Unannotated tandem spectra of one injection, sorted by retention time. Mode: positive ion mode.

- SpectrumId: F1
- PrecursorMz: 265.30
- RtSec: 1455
peak_mz	Abund
57.068	56
81.070	39
105.069	74
107.083	56
107.086	35
117.067	41
119.085	67
121.099	53
131.082	51
133.099	55
143.082	43
144.174	36
145.097	49
145.102	40
155.082	36
157.099	54
159.115	46
171.115	43
173.131	36
256.296	100
256.301	95
256.308	46

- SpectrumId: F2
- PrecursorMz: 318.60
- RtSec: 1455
peak_mz	Abund
55.053	5
57.069	6
119.085	5
133.101	5
143.085	5
145.094	6
145.099	5
147.113	5
159.115	5
164.036	5
165.047	100
166.046	8
166.049	10
167.038	5
169.099	6
275.153	5
275.160	6
303.142	10
303.152	15
303.162	7
315.156	6
315.191	5

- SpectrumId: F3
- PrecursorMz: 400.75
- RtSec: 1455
peak_mz	Abund
72.077	61
72.080	100
107.085	43
119.082	32
119.085	35
121.099	43
133.099	33
135.079	32
147.112	35
149.095	31
159.117	35
161.090	39
161.094	34
175.114	33
187.109	35
187.144	31
371.204	32
377.260	85
377.274	35
378.267	35
391.204	31
397.194	35

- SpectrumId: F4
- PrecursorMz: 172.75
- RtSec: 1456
peak_mz	Abund
55.053	74
57.069	52
62.928	57
71.927	50
72.934	55
72.937	58
77.037	62
89.938	46
91.051	100
91.055	85
105.066	77
105.069	65
107.046	48
115.052	59
117.068	48
119.085	90
128.060	51
129.066	55
133.101	52
135.042	63
141.067	49
158.153	48

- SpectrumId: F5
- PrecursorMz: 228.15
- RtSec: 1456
peak_mz	Abund
55.053	57
67.054	49
77.036	56
77.040	52
81.069	54
91.052	68
93.069	61
105.066	81
107.082	48
107.085	52
117.068	47
119.081	59
119.084	100
128.059	45
129.065	45
129.068	60
131.084	62
133.098	52
143.082	66
145.097	52
148.034	52
196.114	45

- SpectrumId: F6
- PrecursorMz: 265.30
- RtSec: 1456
peak_mz	Abund
57.067	52
81.070	51
91.054	49
95.083	51
95.085	51
105.068	76
105.072	57
107.083	52
119.082	64
119.087	72
128.062	48
131.084	73
133.098	52
142.074	49
143.082	53
143.087	59
145.096	49
145.101	57
157.099	67
169.099	49
171.115	76
256.301	100

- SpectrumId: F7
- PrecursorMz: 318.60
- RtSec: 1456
peak_mz	Abund
57.067	4
57.070	5
69.069	4
105.069	5
119.084	4
133.099	5
145.097	4
157.097	4
161.095	4
164.036	5
164.040	6
165.047	100
166.051	7
171.113	4
195.113	5
195.117	4
275.155	5
303.147	17
303.152	19
303.157	13
313.177	4
313.182	4

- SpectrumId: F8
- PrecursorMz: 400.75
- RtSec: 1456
peak_mz	Abund
72.079	100
72.081	99
105.069	56
107.085	40
109.101	38
119.084	45
133.101	48
135.081	42
145.097	49
147.112	41
157.097	38
163.110	48
171.115	43
173.093	40
175.108	39
189.125	40
377.260	95
377.269	89
383.214	46
383.225	44
385.234	44
399.211	38

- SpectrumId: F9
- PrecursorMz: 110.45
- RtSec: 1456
peak_mz	Abund
51.023	8
55.053	9
55.933	82
56.941	14
57.934	100
58.064	87
59.072	23
59.930	36
62.928	31
64.926	11
65.037	11
67.934	9
71.928	64
72.936	66
77.037	17
79.052	7
80.050	9
81.937	64
89.938	11
91.052	13
98.958	8
98.961	8

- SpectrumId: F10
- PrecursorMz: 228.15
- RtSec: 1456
peak_mz	Abund
55.053	69
57.068	55
67.053	55
77.037	99
77.040	52
81.069	51
91.052	90
93.066	60
93.070	57
95.083	73
105.068	100
107.082	59
119.082	96
129.066	60
131.084	79
133.099	75
142.074	55
143.083	50
145.099	63
148.034	88
157.099	51
196.118	65

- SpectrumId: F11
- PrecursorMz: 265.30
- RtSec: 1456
peak_mz	Abund
57.068	73
81.069	47
105.066	68
105.069	65
119.082	68
119.085	49
121.101	45
129.066	44
131.084	100
133.099	53
142.076	51
143.082	50
143.087	56
145.097	88
145.101	70
157.101	74
159.113	49
169.099	67
171.113	44
173.093	49
256.296	94
256.301	97

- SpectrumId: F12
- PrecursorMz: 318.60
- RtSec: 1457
peak_mz	Abund
57.068	4
69.070	4
119.082	3
119.085	4
139.106	4
139.110	4
143.087	4
157.097	4
159.113	4
164.038	7
165.047	100
166.047	9
166.055	5
167.042	4
275.153	7
275.158	5
275.162	4
303.140	6
303.150	19
303.157	14
303.167	4
304.155	4

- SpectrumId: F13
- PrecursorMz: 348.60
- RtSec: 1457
peak_mz	Abund
81.067	53
105.069	43
107.083	49
119.082	62
119.085	59
121.101	43
131.084	59
133.098	57
143.082	45
157.095	47
157.102	63
159.113	49
169.100	47
171.115	45
173.093	66
284.291	44
284.296	56
328.353	49
328.361	61
341.121	47
341.126	71
346.334	100

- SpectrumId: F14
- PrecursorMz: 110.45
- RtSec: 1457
peak_mz	Abund
55.052	7
55.934	88
56.941	15
57.934	94
58.064	100
59.072	27
59.929	33
62.928	36
62.932	7
64.926	8
65.037	10
67.934	7
71.928	55
72.936	77
77.037	17
79.054	11
80.048	9
81.935	59
89.937	13
91.052	12
98.958	8
105.068	7

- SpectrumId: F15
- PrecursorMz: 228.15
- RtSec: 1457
peak_mz	Abund
55.053	65
57.068	46
77.036	77
81.070	55
91.051	68
91.054	66
93.069	87
105.069	100
107.083	54
119.084	96
121.098	51
128.060	62
129.065	59
129.070	51
131.084	79
133.099	49
143.083	67
145.097	70
145.101	51
148.034	100
155.084	51
196.116	77

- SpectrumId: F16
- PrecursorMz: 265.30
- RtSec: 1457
peak_mz	Abund
57.069	42
105.066	78
105.071	52
107.082	42
109.098	36
119.084	66
121.099	50
121.104	36
123.078	38
129.070	47
131.081	59
133.098	62
143.082	45
143.085	39
144.170	37
145.099	62
147.115	43
157.099	50
159.113	52
171.115	58
173.095	39
256.296	100

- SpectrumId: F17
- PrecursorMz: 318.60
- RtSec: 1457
peak_mz	Abund
55.053	3
57.069	4
69.069	4
107.082	3
121.101	3
159.117	5
164.035	5
164.038	4
164.042	4
165.047	100
166.047	7
166.051	6
167.042	4
189.125	3
275.153	4
275.158	6
303.152	18
303.157	12
304.150	3
313.172	3
315.190	3
315.195	3

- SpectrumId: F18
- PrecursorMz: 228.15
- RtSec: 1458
peak_mz	Abund
55.052	79
57.069	54
77.036	89
81.069	54
91.054	92
93.066	60
93.069	83
105.069	100
107.083	56
117.068	68
119.085	87
121.064	57
129.066	74
133.099	76
143.082	61
145.099	65
148.031	76
148.038	62
180.079	63
190.063	62
196.120	86
207.088	61

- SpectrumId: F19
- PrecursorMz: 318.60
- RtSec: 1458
peak_mz	Abund
55.052	4
57.069	5
69.070	6
83.047	4
105.068	4
139.110	4
145.099	4
164.036	4
164.040	7
165.045	100
166.046	7
166.051	5
167.038	4
167.042	7
187.144	4
275.153	4
275.158	5
303.147	19
303.152	16
303.159	10
304.153	5
311.173	4

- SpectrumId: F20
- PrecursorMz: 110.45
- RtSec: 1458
peak_mz	Abund
55.053	8
55.933	83
56.941	12
57.934	100
58.064	77
59.072	27
59.929	30
62.928	32
64.926	7
64.928	6
71.929	48
72.936	69
77.036	9
77.038	13
79.054	6
80.050	9
81.937	50
89.939	11
91.051	7
91.054	9
91.056	7
98.960	8

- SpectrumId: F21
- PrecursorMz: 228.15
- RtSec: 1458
peak_mz	Abund
55.053	71
77.038	100
81.069	87
91.054	79
93.067	66
105.068	88
105.071	68
107.083	58
119.082	96
119.087	57
131.082	56
131.087	53
133.099	54
145.097	56
148.033	80
180.075	53
180.081	65
190.061	68
190.065	68
196.114	53
196.120	63
207.089	89

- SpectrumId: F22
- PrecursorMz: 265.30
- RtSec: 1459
peak_mz	Abund
57.069	53
81.069	44
93.070	50
105.066	84
107.082	47
107.085	44
119.082	64
119.085	89
121.099	57
131.084	83
133.099	53
143.084	54
145.097	54
145.102	60
147.113	53
157.097	62
157.101	50
159.113	43
169.101	44
171.113	63
173.095	42
256.297	100

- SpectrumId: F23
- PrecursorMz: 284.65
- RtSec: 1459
peak_mz	Abund
105.068	48
107.083	43
119.081	46
119.084	39
119.087	52
133.101	45
145.101	56
157.101	41
165.068	71
169.099	46
180.073	47
180.077	62
180.083	65
183.115	44
192.079	74
192.085	41
194.090	45
194.096	41
207.089	83
207.095	52
208.074	100
235.086	42

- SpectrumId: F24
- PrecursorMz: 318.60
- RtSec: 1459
peak_mz	Abund
57.067	6
57.069	7
69.070	6
119.084	5
164.040	6
164.044	5
165.047	100
166.047	12
166.051	6
167.044	8
173.130	6
207.091	5
275.151	4
275.156	6
275.160	4
294.168	5
303.143	10
303.152	23
303.157	14
303.167	4
304.155	5
312.358	5

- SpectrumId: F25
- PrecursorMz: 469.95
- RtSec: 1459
peak_mz	Abund
207.086	32
207.091	50
235.095	26
300.139	48
300.146	69
300.158	20
301.151	24
328.142	21
328.150	34
328.155	33
433.221	20
433.227	32
433.236	23
453.224	21
455.222	28
455.240	21
457.252	20
461.230	96
461.239	100
462.228	23
462.240	25
465.233	21

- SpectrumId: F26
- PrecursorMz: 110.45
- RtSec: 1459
peak_mz	Abund
51.023	7
55.053	6
55.934	83
56.941	12
57.934	100
58.064	73
59.072	24
59.930	40
60.985	6
62.928	36
64.926	8
65.038	7
71.929	61
72.937	69
77.037	15
79.051	6
80.048	7
81.937	60
89.936	7
89.939	14
91.054	10
98.960	10

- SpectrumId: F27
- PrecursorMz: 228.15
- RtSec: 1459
peak_mz	Abund
55.052	51
77.037	62
91.054	58
105.068	100
107.083	46
119.082	74
131.082	49
143.084	58
148.033	54
152.060	67
153.066	58
153.069	63
178.073	67
178.076	64
180.079	89
190.065	96
192.066	49
196.120	54
205.075	67
206.080	53
207.089	97
207.093	84

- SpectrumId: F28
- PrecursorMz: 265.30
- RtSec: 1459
peak_mz	Abund
57.068	66
95.084	40
105.066	82
107.082	52
117.067	44
119.082	77
119.085	51
129.068	39
131.081	46
133.098	41
143.084	48
145.097	49
145.101	61
155.082	48
157.097	54
157.099	54
159.113	44
159.117	43
171.109	42
171.115	47
185.131	43
256.294	100

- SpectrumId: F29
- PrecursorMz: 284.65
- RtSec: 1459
peak_mz	Abund
105.068	45
107.083	40
119.081	40
119.084	42
131.084	47
143.085	40
145.099	56
147.076	45
153.067	45
157.101	40
165.065	41
165.068	43
179.084	44
180.077	65
180.081	94
180.087	57
192.075	85
192.085	66
194.092	49
194.096	71
207.091	75
208.074	100

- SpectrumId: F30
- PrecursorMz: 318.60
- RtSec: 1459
peak_mz	Abund
57.071	6
69.068	8
69.071	5
83.049	6
107.085	6
119.085	9
131.082	6
157.099	7
165.045	100
166.047	11
166.051	12
185.097	5
207.091	6
275.151	8
275.156	7
275.160	7
294.159	7
294.168	8
303.150	21
303.155	19
313.185	5
316.321	7

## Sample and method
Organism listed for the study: Water
Material: drinking water passive sampler extract
Method: in-house method, reversed-phase LC-HRMS
MassIVE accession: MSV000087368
